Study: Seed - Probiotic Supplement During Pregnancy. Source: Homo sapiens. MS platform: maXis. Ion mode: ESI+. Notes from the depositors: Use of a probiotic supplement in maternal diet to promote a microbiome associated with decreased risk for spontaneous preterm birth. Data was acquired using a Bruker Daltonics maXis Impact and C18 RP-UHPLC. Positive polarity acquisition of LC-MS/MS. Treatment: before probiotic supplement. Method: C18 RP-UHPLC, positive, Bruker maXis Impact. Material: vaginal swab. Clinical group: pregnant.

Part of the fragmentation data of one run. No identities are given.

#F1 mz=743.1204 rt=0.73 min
	105.0673 ... 14
	122.0941 ... 14
	123.0968 ... 2
	540.0045 ... 2
	622.0293 ... 100
	623.0320 ... 16
	624.0309 ... 3

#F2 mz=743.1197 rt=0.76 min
	105.0678 ... 17
	122.0940 ... 15
	622.0289 ... 100
	623.0339 ... 12

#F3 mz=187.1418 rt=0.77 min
	72.0772 ... 8
	84.9573 ... 5
	86.0941 ... 100
	87.0973 ... 5
	103.1225 ... 5
	114.0900 ... 8
	126.0878 ... 8
	128.1053 ... 56
	129.1078 ... 8
	145.1312 ... 34
	146.1321 ... 7

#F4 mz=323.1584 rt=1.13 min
	116.0650 ... 2
	144.0784 ... 100
	145.0816 ... 10
	156.0762 ... 4
	174.0742 ... 12
	185.1051 ... 6
	305.1473 ... 3

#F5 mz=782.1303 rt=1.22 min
	144.0784 ... 100
	145.0813 ... 9
	161.1044 ... 23
	622.0275 ... 14
	623.0344 ... 3

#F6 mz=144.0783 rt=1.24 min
	89.0362 ... 8
	90.0424 ... 4
	91.0521 ... 19
	103.0529 ... 7
	115.0512 ... 62
	116.0577 ... 13
	117.0559 ... 55
	118.0664 ... 9
	127.0517 ... 11
	128.0478 ... 17
	129.0505 ... 3
	142.0623 ... 14
	144.0774 ... 100

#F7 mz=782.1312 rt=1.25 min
	144.0784 ... 100
	145.0816 ... 12
	161.1050 ... 20
	162.1086 ... 3
	622.0297 ... 17
	623.0311 ... 3

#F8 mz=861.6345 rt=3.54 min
	86.0940 ... 16
	120.0783 ... 9
	130.0622 ... 7
	136.0717 ... 15
	159.0887 ... 14
	160.0929 ... 4
	191.1154 ... 4
	487.1236 ... 7
	850.1313 ... 4
	850.6221 ... 4
	854.6291 ... 4
	857.1405 ... 4
	857.3774 ... 5
	861.6342 ... 100

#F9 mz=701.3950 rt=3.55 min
	70.0663 ... 4
	120.0777 ... 11
	130.0617 ... 11
	136.0727 ... 14
	159.0901 ... 10
	245.0661 ... 5
	325.1541 ... 5
	416.1706 ... 4
	453.1260 ... 4
	471.1263 ... 4
	481.1117 ... 4
	513.2958 ... 5
	644.0054 ... 11
	701.3935 ... 100

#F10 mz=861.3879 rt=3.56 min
	86.0932 ... 8
	120.0791 ... 9
	130.0622 ... 8
	132.0766 ... 3
	136.0731 ... 14
	141.0993 ... 7
	159.0895 ... 18
	187.0745 ... 3
	191.1145 ... 4
	850.6437 ... 3
	854.6422 ... 3
	856.6509 ... 3
	857.1372 ... 4
	861.3871 ... 100

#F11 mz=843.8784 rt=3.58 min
	70.0635 ... 7
	86.0932 ... 9
	112.0834 ... 9
	115.0846 ... 5
	120.0774 ... 21
	130.0631 ... 10
	136.0739 ... 16
	141.1000 ... 11
	159.0889 ... 36
	258.1204 ... 4
	810.8478 ... 5
	832.3588 ... 6
	836.6188 ... 4
	843.8793 ... 100

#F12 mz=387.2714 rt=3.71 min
	160.9901 ... 2
	178.1173 ... 24
	179.1217 ... 3
	205.1284 ... 100
	206.1339 ... 11
	249.0440 ... 3

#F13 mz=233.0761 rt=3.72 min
	77.0350 ... 7
	95.0451 ... 9
	100.9886 ... 10
	105.0305 ... 19
	147.9812 ... 13
	160.9893 ... 42
	161.9931 ... 24
	162.9924 ... 7
	164.9812 ... 14
	178.9997 ... 39
	180.0024 ... 16
	182.9928 ... 6
	198.0077 ... 7
	233.0755 ... 100

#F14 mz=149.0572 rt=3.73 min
	77.0364 ... 28
	95.0468 ... 4
	105.0315 ... 100
	106.0344 ... 9
	149.0572 ... 16

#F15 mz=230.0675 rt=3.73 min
	77.0361 ... 7
	100.9893 ... 5
	105.0314 ... 76
	106.0347 ... 5
	116.9984 ... 5
	145.0149 ... 9
	147.9810 ... 19
	149.0573 ... 24
	160.9882 ... 100
	161.9905 ... 7
	165.9910 ... 9
	178.9989 ... 54
	197.0096 ... 25
	215.0202 ... 7

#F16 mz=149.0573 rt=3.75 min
	77.0360 ... 39
	78.0410 ... 3
	95.0455 ... 6
	105.0312 ... 100
	106.0343 ... 11
	149.0575 ... 7

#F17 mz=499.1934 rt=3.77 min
	81.0293 ... 2
	93.0322 ... 1
	125.0584 ... 2
	151.0366 ... 51
	152.0440 ... 4
	153.0538 ... 8
	154.0579 ... 2
	169.0474 ... 4
	185.0771 ... 15
	217.0407 ... 2
	253.0679 ... 2
	295.0808 ... 5
	296.0866 ... 1
	499.1929 ... 100

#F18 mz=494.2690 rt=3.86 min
	491.2637 ... 3
	494.2680 ... 100

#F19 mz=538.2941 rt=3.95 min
	535.2877 ... 3
	538.2961 ... 100

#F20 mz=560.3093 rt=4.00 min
	560.3109 ... 100

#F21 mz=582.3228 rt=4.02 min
	476.0173 ... 2
	579.3106 ... 4
	582.3222 ... 100

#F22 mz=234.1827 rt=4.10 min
	79.0521 ... 12
	103.0519 ... 17
	105.0674 ... 100
	106.0716 ... 6
	234.1814 ... 3

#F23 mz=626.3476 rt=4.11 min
	456.9932 ... 2
	477.9911 ... 4
	478.9902 ... 4
	540.0056 ... 3
	541.0077 ... 11
	559.0233 ... 4
	622.0287 ... 6
	623.0320 ... 100
	624.0342 ... 25
	626.3463 ... 7

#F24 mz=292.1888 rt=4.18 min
	79.0510 ... 4
	105.0677 ... 100
	106.0697 ... 8
	107.0479 ... 5
	132.0783 ... 70
	133.0828 ... 7
	178.0862 ... 16
	246.1837 ... 4

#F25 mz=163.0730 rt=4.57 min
	77.0368 ... 25
	81.0323 ... 4
	105.0314 ... 100
	106.0343 ... 13

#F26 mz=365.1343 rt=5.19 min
	134.0925 ... 6
	150.1313 ... 8
	160.1133 ... 5
	204.1730 ... 13
	276.1923 ... 6
	290.2157 ... 7
	294.2384 ... 13
	346.2715 ... 100
	347.2737 ... 29
	348.2790 ... 5
	365.1386 ... 11

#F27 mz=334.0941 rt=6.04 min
	77.0370 ... 3
	105.0312 ... 74
	106.0345 ... 4
	149.0572 ... 100
	150.0609 ... 10
	160.9885 ... 44
	161.9922 ... 4
	178.9993 ... 25
	180.0019 ... 2
	197.0096 ... 13
	215.0204 ... 4
	249.0414 ... 6
	267.0511 ... 4

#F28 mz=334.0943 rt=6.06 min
	77.0372 ... 3
	105.0312 ... 86
	106.0343 ... 5
	149.0573 ... 100
	150.0604 ... 10
	160.9888 ... 52
	161.9920 ... 5
	178.9994 ... 30
	197.0095 ... 16
	215.0197 ... 5
	249.0402 ... 5
	267.0525 ... 4

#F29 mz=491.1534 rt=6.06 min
	105.0311 ... 73
	149.0574 ... 100
	150.0606 ... 11
	160.9887 ... 25
	178.9997 ... 18
	197.0105 ... 9
	249.0404 ... 15
	267.0516 ... 11
	334.0942 ... 100
	335.0972 ... 10
	371.0795 ... 28
	372.0815 ... 7
	475.1059 ... 60
	476.1097 ... 19

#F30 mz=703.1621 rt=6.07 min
	149.0579 ... 13
	160.9865 ... 7
	249.0388 ... 8
	267.0514 ... 9
	337.1048 ... 9
	351.1837 ... 6
	369.1920 ... 7
	389.0450 ... 100
	390.0470 ... 19
	391.0410 ... 30
	392.0473 ... 5
	407.0554 ... 82
	408.0597 ... 20
	409.0510 ... 29

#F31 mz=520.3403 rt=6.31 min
	104.1054 ... 29
	124.9923 ... 7
	184.0702 ... 100
	338.2899 ... 5
	403.1694 ... 5
	502.3196 ... 8
	517.3867 ... 7
	518.3989 ... 5
	520.3413 ... 17

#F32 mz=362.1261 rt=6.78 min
	77.0366 ... 2
	105.0310 ... 100
	106.0346 ... 8
	160.9886 ... 29
	163.0731 ... 59
	164.0751 ... 6
	178.9985 ... 15
	197.0100 ... 8
	215.0216 ... 2
	243.0960 ... 15
	323.0575 ... 3

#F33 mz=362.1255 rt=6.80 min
	105.0307 ... 100
	106.0354 ... 9
	160.9876 ... 22
	163.0725 ... 56
	164.0756 ... 11
	178.9999 ... 15
	197.0091 ... 7
	215.0182 ... 4
	219.0271 ... 3
	243.0960 ... 25
	283.0264 ... 3

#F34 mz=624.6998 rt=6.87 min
	393.9677 ... 3
	413.9757 ... 2
	455.9874 ... 3
	475.9932 ... 3
	477.9883 ... 6
	540.0060 ... 12
	558.0168 ... 5
	622.0286 ... 100
	623.0309 ... 18
	624.6980 ... 15

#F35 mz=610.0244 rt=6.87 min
	89.0569 ... 2
	121.0634 ... 2
	133.0831 ... 3
	144.0753 ... 2
	146.0907 ... 1
	177.1089 ... 3
	199.0899 ... 1
	317.2077 ... 3
	451.2299 ... 2
	495.2562 ... 1
	607.4346 ... 1
	608.0173 ... 5
	608.3498 ... 8
	610.0228 ... 100

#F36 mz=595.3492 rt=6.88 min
	89.0565 ... 1
	102.0667 ... 1
	121.0615 ... 3
	133.0830 ... 4
	177.1083 ... 2
	221.1363 ... 1
	247.2042 ... 1
	365.1326 ... 1
	451.2220 ... 2
	495.2487 ... 1
	551.3098 ... 1
	593.3439 ... 7
	593.6725 ... 6
	595.3475 ... 100

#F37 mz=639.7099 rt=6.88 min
	89.0587 ... 5
	133.0836 ... 4
	319.1977 ... 3
	337.2072 ... 5
	338.2095 ... 4
	339.1891 ... 16
	340.1923 ... 6
	343.2184 ... 11
	595.3410 ... 3
	595.6756 ... 3
	624.7004 ... 3
	637.3778 ... 5
	637.7019 ... 4
	639.7067 ... 100

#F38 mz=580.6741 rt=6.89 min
	89.0577 ... 2
	121.0615 ... 2
	133.0839 ... 4
	144.0743 ... 1
	177.1095 ... 2
	247.2030 ... 1
	407.2063 ... 2
	451.2330 ... 2
	495.2522 ... 2
	578.3658 ... 4
	578.6635 ... 9
	578.8668 ... 3
	578.9999 ... 8
	580.6711 ... 100

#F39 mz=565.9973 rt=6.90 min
	89.0577 ... 2
	121.0626 ... 3
	133.0829 ... 5
	144.0748 ... 2
	165.0881 ... 1
	177.1100 ... 2
	247.2027 ... 2
	451.2281 ... 2
	452.2345 ... 1
	562.4008 ... 1
	563.4037 ... 2
	563.9883 ... 13
	564.3237 ... 12
	565.9952 ... 100

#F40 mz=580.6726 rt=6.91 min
	89.0584 ... 2
	121.0612 ... 2
	144.0736 ... 2
	177.1111 ... 2
	407.1987 ... 2
	451.2302 ... 2
	495.2585 ... 2
	536.6519 ... 2
	551.3115 ... 2
	578.3682 ... 3
	578.6629 ... 6
	578.8630 ... 3
	579.0029 ... 9
	580.6714 ... 100

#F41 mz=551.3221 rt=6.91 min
	89.0572 ... 3
	121.0613 ... 2
	133.0838 ... 4
	144.0762 ... 2
	177.1107 ... 2
	233.0684 ... 2
	287.1448 ... 2
	407.1966 ... 2
	451.2313 ... 2
	495.2518 ... 2
	507.2785 ... 2
	549.3140 ... 10
	549.6511 ... 11
	551.3204 ... 100

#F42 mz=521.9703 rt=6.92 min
	89.0577 ... 6
	121.0615 ... 3
	133.0838 ... 4
	166.0865 ... 3
	233.0667 ... 4
	339.2823 ... 3
	407.2032 ... 4
	419.2238 ... 3
	451.2278 ... 4
	507.2781 ... 3
	519.3760 ... 8
	519.9648 ... 28
	520.2933 ... 15
	521.9690 ... 100

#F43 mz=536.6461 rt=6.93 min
	89.0577 ... 3
	102.0650 ... 2
	121.0624 ... 2
	133.0833 ... 5
	144.0746 ... 2
	247.2046 ... 2
	353.3001 ... 2
	451.2321 ... 3
	507.2830 ... 3
	534.3366 ... 15
	534.6373 ... 15
	534.8367 ... 12
	534.9713 ... 15
	536.6446 ... 100

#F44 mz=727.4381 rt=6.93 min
	89.0580 ... 1
	121.0609 ... 1
	124.0783 ... 1
	133.0824 ... 3
	147.0775 ... 1
	165.0887 ... 1
	177.1095 ... 1
	221.1396 ... 1
	247.2055 ... 1
	291.2289 ... 1
	724.4230 ... 1
	724.9249 ... 1
	725.4414 ... 1
	727.4351 ... 100

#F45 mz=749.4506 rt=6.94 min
	89.0567 ... 1
	121.0617 ... 1
	133.0824 ... 3
	177.1102 ... 1
	247.2024 ... 1
	291.2292 ... 1
	451.2340 ... 1
	683.4048 ... 1
	746.4346 ... 1
	746.9434 ... 1
	747.4539 ... 1
	749.4482 ... 100

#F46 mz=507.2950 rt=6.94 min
	121.0620 ... 8
	133.0836 ... 3
	171.0612 ... 3
	189.0396 ... 3
	233.0688 ... 5
	271.1458 ... 3
	277.0919 ... 4
	407.2134 ... 3
	419.2231 ... 3
	451.2277 ... 6
	463.2508 ... 3
	496.2606 ... 4
	505.2879 ... 27
	507.2933 ... 100

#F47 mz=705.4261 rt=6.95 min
	89.0580 ... 1
	121.0626 ... 1
	133.0842 ... 2
	177.1103 ... 1
	247.2045 ... 1
	291.2318 ... 1
	662.3717 ... 1
	702.4159 ... 1
	702.9176 ... 1
	705.4252 ... 100

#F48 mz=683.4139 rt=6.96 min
	89.0574 ... 1
	102.0645 ... 1
	121.0630 ... 1
	133.0833 ... 2
	177.1108 ... 1
	247.2041 ... 1
	291.2306 ... 1
	640.3557 ... 1
	680.4008 ... 1
	680.9076 ... 1
	683.4114 ... 100

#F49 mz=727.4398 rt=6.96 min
	89.0578 ... 1
	121.0628 ... 1
	133.0843 ... 2
	165.0877 ... 1
	221.1353 ... 1
	247.2068 ... 1
	291.2304 ... 1
	451.2302 ... 1
	661.4035 ... 1
	661.8982 ... 1
	683.4124 ... 1
	724.4251 ... 1
	724.9307 ... 1
	727.4388 ... 100

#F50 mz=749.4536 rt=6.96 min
	89.0602 ... 1
	121.0624 ... 1
	133.0831 ... 1
	177.1103 ... 1
	291.2282 ... 1
	355.2291 ... 1
	683.4119 ... 4
	683.9155 ... 2
	691.3879 ... 1
	705.9264 ... 1
	712.4058 ... 1
	746.4354 ... 2
	746.9492 ... 1
	749.4512 ... 100

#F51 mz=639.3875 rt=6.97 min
	89.0579 ... 2
	121.0622 ... 1
	133.0840 ... 1
	177.1103 ... 1
	247.2060 ... 1
	248.2068 ... 1
	291.2281 ... 1
	596.3307 ... 1
	596.8314 ... 1
	636.3790 ... 2
	636.8812 ... 1
	639.3848 ... 100

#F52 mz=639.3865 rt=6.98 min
	89.0581 ... 1
	121.0624 ... 1
	133.0834 ... 1
	177.1106 ... 1
	247.2052 ... 1
	596.3335 ... 1
	636.3751 ... 2
	636.8821 ... 1
	637.3837 ... 1
	639.3853 ... 100

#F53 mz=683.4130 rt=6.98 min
	133.0848 ... 2
	144.0738 ... 1
	165.0897 ... 1
	177.1100 ... 1
	247.2034 ... 1
	291.2361 ... 1
	407.2025 ... 1
	617.3690 ... 1
	617.8746 ... 1
	640.3629 ... 1
	680.4004 ... 1
	680.9019 ... 1
	681.4151 ... 1
	683.4127 ... 100

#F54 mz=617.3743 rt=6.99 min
	89.0565 ... 1
	133.0843 ... 1
	331.9541 ... 1
	351.9599 ... 1
	393.9720 ... 2
	413.9798 ... 1
	455.9900 ... 2
	475.9955 ... 1
	477.9913 ... 3
	540.0067 ... 8
	558.0185 ... 3
	614.3664 ... 1
	614.8677 ... 2
	617.3716 ... 100

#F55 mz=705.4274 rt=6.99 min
	89.0574 ... 2
	133.0808 ... 1
	177.1055 ... 1
	365.1419 ... 2
	639.3823 ... 3
	639.8842 ... 1
	640.3831 ... 1
	644.0272 ... 2
	647.3731 ... 2
	702.4262 ... 2
	705.4253 ... 100

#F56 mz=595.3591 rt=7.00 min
	89.0573 ... 1
	121.0621 ... 1
	124.0800 ... 1
	133.0831 ... 1
	247.2049 ... 1
	463.2527 ... 1
	552.3041 ... 1
	592.3489 ... 2
	592.8517 ... 2
	593.3524 ... 1
	595.3579 ... 100

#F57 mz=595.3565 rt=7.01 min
	89.0579 ... 1
	121.0611 ... 1
	133.0837 ... 1
	247.2030 ... 1
	592.3461 ... 3
	592.8499 ... 2
	593.3511 ... 1
	595.3560 ... 100

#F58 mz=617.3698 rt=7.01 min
	331.9500 ... 3
	337.1016 ... 4
	351.9593 ... 2
	393.9689 ... 4
	413.9846 ... 2
	415.9724 ... 2
	455.9897 ... 5
	457.9800 ... 2
	475.9935 ... 5
	477.9875 ... 11
	540.0076 ... 23
	558.0190 ... 6
	614.3561 ... 2
	617.3691 ... 100

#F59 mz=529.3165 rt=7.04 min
	89.0585 ... 1
	121.0618 ... 1
	166.0918 ... 1
	227.1225 ... 1
	271.1499 ... 1
	415.2817 ... 2
	466.2413 ... 2
	466.7576 ... 1
	486.7702 ... 1
	507.2833 ... 1
	526.3037 ... 2
	526.8099 ... 3
	527.3159 ... 3
	529.3156 ... 100

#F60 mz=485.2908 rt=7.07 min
	331.1654 ... 6
	392.9730 ... 5
	482.7834 ... 5
	485.2890 ... 100

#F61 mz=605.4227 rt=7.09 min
	573.3275 ... 1
	602.3379 ... 1
	602.8481 ... 1
	603.3434 ... 1
	605.4227 ... 100

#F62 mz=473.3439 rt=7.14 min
	145.1002 ... 1
	473.3438 ... 100

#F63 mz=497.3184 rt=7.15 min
	133.0829 ... 2
	177.1107 ... 2
	379.1626 ... 3
	397.1674 ... 2
	415.1812 ... 2
	433.1930 ... 2
	477.3099 ... 2
	494.3126 ... 4
	495.3020 ... 2
	497.3173 ... 100

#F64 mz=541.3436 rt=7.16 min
	89.0568 ... 2
	166.0928 ... 2
	539.3204 ... 2
	541.3431 ... 100

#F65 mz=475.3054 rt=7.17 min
	472.2976 ... 4
	473.3444 ... 100
	475.3040 ... 84

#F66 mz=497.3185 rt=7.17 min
	323.2585 ... 1
	379.1599 ... 1
	397.1736 ... 2
	415.1832 ... 2
	494.3040 ... 3
	494.8087 ... 3
	495.3114 ... 1
	497.3174 ... 100

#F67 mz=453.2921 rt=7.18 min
	89.0580 ... 4
	339.2174 ... 8
	357.2378 ... 3
	450.2825 ... 6
	450.7811 ... 6
	453.2910 ... 100

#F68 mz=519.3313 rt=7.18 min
	339.2169 ... 1
	385.1812 ... 1
	463.3090 ... 1
	476.3167 ... 1
	516.3287 ... 3
	516.3787 ... 3
	517.3696 ... 48
	519.3320 ... 100

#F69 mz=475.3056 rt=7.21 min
	89.0573 ... 2
	133.0862 ... 3
	472.2972 ... 6
	472.7983 ... 3
	473.3454 ... 27
	475.3051 ... 100

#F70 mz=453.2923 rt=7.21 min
	89.0558 ... 2
	133.0842 ... 6
	240.1102 ... 2
	450.2870 ... 5
	450.7832 ... 8
	453.2920 ... 100

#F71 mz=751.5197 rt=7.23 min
	751.5195 ... 100

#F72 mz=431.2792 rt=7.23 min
	133.0830 ... 4
	365.1342 ... 4
	428.2686 ... 10
	428.7699 ... 9
	429.3162 ... 16
	431.2781 ... 100

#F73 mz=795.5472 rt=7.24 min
	795.5455 ... 100

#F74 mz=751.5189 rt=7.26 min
	751.5191 ... 100

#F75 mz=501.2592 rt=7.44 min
	158.9785 ... 5
	215.0420 ... 29
	271.0650 ... 4
	327.1333 ... 5
	371.1198 ... 15
	372.1290 ... 3
	389.1285 ... 5
	399.1877 ... 14
	401.2061 ... 6
	427.1833 ... 13
	445.1985 ... 25
	446.2009 ... 7
	499.3617 ... 9
	501.2581 ... 100

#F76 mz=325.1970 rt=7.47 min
	269.1357 ... 10
	325.1968 ... 100

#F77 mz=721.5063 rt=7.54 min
	135.0016 ... 2
	721.5074 ... 100

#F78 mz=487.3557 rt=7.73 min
	263.0452 ... 36
	264.0453 ... 6
	319.1083 ... 64
	320.1108 ... 13
	375.1703 ... 100
	376.1734 ... 29
	377.1755 ... 5
	423.3252 ... 7
	424.3238 ... 2
	431.2287 ... 12
	432.2344 ... 5
	469.3276 ... 11
	470.3337 ... 6
	487.3601 ... 31

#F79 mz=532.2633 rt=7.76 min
	319.1113 ... 8
	375.1713 ... 6
	376.1763 ... 14
	432.2379 ... 5
	529.3557 ... 14
	532.2662 ... 100

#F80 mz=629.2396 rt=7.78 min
	261.1089 ... 47
	409.1226 ... 22
	507.1952 ... 22
	508.1960 ... 7
	531.2599 ... 26
	585.2067 ... 5
	629.2340 ... 100

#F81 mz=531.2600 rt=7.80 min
	319.1077 ... 4
	320.1127 ... 2
	375.1667 ... 12
	376.1787 ... 7
	387.2519 ... 2
	529.3495 ... 8
	531.2605 ... 100

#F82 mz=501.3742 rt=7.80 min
	375.1699 ... 3
	499.3742 ... 22
	501.3749 ... 100

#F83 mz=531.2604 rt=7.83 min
	263.0436 ... 9
	319.1070 ... 6
	375.1681 ... 25
	387.2481 ... 5
	431.2447 ... 6
	529.3634 ... 8
	531.2603 ... 100

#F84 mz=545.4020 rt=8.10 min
	543.4072 ... 5
	545.4016 ... 100

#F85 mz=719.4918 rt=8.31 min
	717.4825 ... 2
	719.4929 ... 100

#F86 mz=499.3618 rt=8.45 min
	381.2763 ... 3
	497.3569 ... 14
	499.3601 ... 100

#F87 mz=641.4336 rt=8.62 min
	283.2597 ... 6
	311.2950 ... 6
	337.1035 ... 4
	641.4365 ... 100

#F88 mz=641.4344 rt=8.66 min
	311.2974 ... 6
	641.4377 ... 100

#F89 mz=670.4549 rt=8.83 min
	184.8809 ... 5
	311.2871 ... 4
	670.4581 ... 100

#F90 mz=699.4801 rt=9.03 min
	184.0717 ... 12
	696.6472 ... 3
	699.4788 ... 100

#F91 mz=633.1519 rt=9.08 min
	224.0616 ... 1
	225.0598 ... 2
	268.9910 ... 1
	282.0526 ... 1
	283.0483 ... 1
	285.0066 ... 1
	299.0674 ... 1
	343.0254 ... 1
	355.0645 ... 2
	356.0703 ... 2
	357.0678 ... 3
	358.0674 ... 1
	431.0895 ... 1
	633.1523 ... 100
